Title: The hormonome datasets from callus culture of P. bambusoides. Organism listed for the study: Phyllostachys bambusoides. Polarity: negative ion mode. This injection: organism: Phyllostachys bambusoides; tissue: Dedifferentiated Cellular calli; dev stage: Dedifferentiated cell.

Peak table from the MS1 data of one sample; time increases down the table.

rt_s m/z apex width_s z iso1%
479 137.061 3.0e3 2 - -
480 140.986 4.7e4 2 - -
480 141.044 6.0e3 4 - -
481 141.050 9.8e5 8 - -
482 137.061 4.1e3 3 - -
483 141.044 6.5e3 5 - -
484 137.018 1.2e3 3 - -
486 141.039 8.6e2 3 - -
486 141.061 5.5e2 3 - -
486 137.024 2.4e5 15 - -
488 137.017 6.6e2 3 - -
489 141.067 8.3e2 3 - -
490 140.994 7.8e2 3 - -
490 137.036 3.6e3 31 - -
492 137.044 9.5e2 3 - -
493 140.986 5.7e4 17 - -
494 137.061 3.8e3 20 - -
495 136.991 2.6e3 14 - -
495 141.039 5.4e2 3 - -
495 137.097 1.2e3 8 - -
498 137.044 8.6e2 7 - -
498 141.092 1.4e4 18 - -
501 141.023 4.3e2 3 - -
503 141.050 2.4e4 11 - -
505 141.002 1.8e3 8 - -
506 137.044 9.5e2 4 - -
506 137.097 6.7e2 3 - -
507 140.986 5.3e4 8 - -
507 137.036 2.9e3 6 - -
508 137.052 2.2e3 4 - -
508 137.049 1.8e3 5 - -
510 136.999 1.0e3 10 - -
511 136.991 2.5e3 15 - -
512 137.044 6.2e2 3 - -
513 137.036 3.4e3 4 - -
515 140.986 5.2e4 7 - -
516 137.097 7.5e2 10 - -
517 141.092 2.1e4 8 - -
518 140.986 5.2e4 6 - -
519 136.991 2.5e3 7 - -
519 137.044 7.8e2 2 - -
520 137.061 2.3e3 9 - -
521 140.994 7.2e2 2 - -
523 347.118 6.1e4 6 - -
525 347.098 4.9e3 11 - -
526 347.079 3.3e3 6 - -
526 349.223 4.4e3 13 - -
528 349.086 4.0e3 3 - -
528 347.172 5.4e5 5 - -
530 349.177 4.2e4 5 - -
530 349.115 1.8e4 6 - -
530 349.070 6.7e3 5 - -
531 347.162 7.3e4 6 - -
532 347.089 7.8e4 5 - -
533 349.151 2.8e5 6 - -
536 349.105 9.3e3 17 - -
536 347.198 1.3e3 5 - -
537 349.187 1.8e5 36 - -
539 349.014 1.5e3 3 - -
541 347.125 3.4e4 11 - -
542 347.190 9.8e3 4 - -
543 349.163 2.1e6 6 - -
544 347.098 4.2e3 13 - -
545 347.081 1.3e4 6 - -
549 347.172 3.4e5 6 - -
552 349.094 2.3e5 5 - -
554 349.104 1.1e4 7 - -
555 347.145 1.4e3 3 - -
555 346.961 2.3e3 5 - -
557 346.995 8.3e4 47 - -
560 347.090 7.5e3 9 - -
562 349.213 1.8e3 4 - -
562 347.126 2.8e4 11 - -
562 347.031 3.9e3 5 - -
564 349.178 5.1e3 13 - -
564 349.141 2.1e4 5 - -
564 347.135 4.7e5 5 - -
566 347.099 3.4e3 10 - -
567 347.117 1.1e4 7 - -
572 179.072 8.0e4 10 - -
572 179.014 4.2e4 67 - -
576 174.049 1.7e3 27 - -
577 174.122 8.9e2 3 - -
577 179.088 6.9e4 6 - -
579 173.926 7.8e2 3 - -
580 179.108 2.2e3 9 - -
581 178.958 8.4e2 4 - -
583 179.119 6.6e3 6 - -
589 179.046 2.4e3 9 - -
590 174.085 1.8e5 7 - -
590 178.958 9.8e2 3 - -
593 174.122 8.5e3 6 - -
594 174.097 1.9e3 8 - -
596 179.056 6.3e3 22 - -
597 178.994 3.7e3 119 - -
599 178.978 3.7e4 85 - -
601 178.999 3.9e3 119 - -
604 173.926 7.4e2 2 - -
605 179.035 1.6e5 8 - -
606 173.958 8.0e2 3 - -
